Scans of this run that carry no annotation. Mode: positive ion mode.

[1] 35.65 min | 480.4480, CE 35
	463.2630|21
	462.0725|100
	451.8044|31
	443.9795|31
	438.1163|18
	435.0983|73
	433.8708|26
	419.7404|20
	412.7409|40
	387.8941|20
	368.0797|20
	367.2454|17
	366.3261|18
	255.1718|43

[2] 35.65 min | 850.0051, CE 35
	813.9734|100
	769.5256|96
	761.8482|65

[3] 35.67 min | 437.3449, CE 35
	421.9781|4
	419.9761|5
	418.9691|3
	408.9427|3
	395.8729|9
	392.1345|100
	391.4647|39
	378.9329|5
	378.2696|2
	363.4274|3
	358.2430|3
	356.4320|2
	279.7144|4
	148.9817|3

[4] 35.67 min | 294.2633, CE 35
	276.1556|4
	253.0699|2
	249.0101|100
	172.9849|4

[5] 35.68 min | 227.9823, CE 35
	210.0253|13
	209.0548|7
	186.9420|100

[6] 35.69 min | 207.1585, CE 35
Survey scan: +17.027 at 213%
	189.0462|11
	179.0647|2
	165.9572|4
	165.0687|3
	161.1178|2
	150.9768|100
	144.9811|37
	137.1235|2
	133.0210|53
	119.0214|2
	106.9552|2
	88.9545|26

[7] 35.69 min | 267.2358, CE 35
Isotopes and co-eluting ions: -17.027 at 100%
	251.0687|40
	250.1388|52
	249.1343|100
	234.8281|40
	226.0936|14
	224.9988|15
	210.9232|22
	209.2208|15
	189.1928|10
	165.1954|13
	155.0456|17
	148.9140|11
	122.9632|19
	95.0158|19

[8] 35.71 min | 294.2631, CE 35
	276.1202|6
	248.9445|100
	231.0508|3
	173.0113|3

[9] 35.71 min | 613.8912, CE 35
	596.0312|100
	581.1634|36
	569.9921|68
	498.0102|48
	480.0356|36
	359.0369|58
	288.8083|33
	256.7951|50

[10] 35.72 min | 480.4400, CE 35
	470.0357|92
	462.7736|44
	461.8494|89
	424.7778|75
	419.1651|58
	410.7495|85
	390.9053|100
	305.2612|48
	268.1041|72
	211.0420|31

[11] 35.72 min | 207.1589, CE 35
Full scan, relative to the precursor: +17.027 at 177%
	189.1004|6
	179.0773|4
	165.9867|4
	163.0836|3
	160.9925|2
	150.9675|100
	145.0582|38
	132.9719|51
	106.9203|3
	88.9485|27

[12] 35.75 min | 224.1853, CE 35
	208.1121|8
	207.0069|100
	200.8153|4
	182.8479|71
	182.1430|5
	178.0559|5

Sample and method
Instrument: LTQ-FT (Thermo Fisher Scientific)
Sample: blank or medium control
Dataset: LC-MS analysis of parsley
Repository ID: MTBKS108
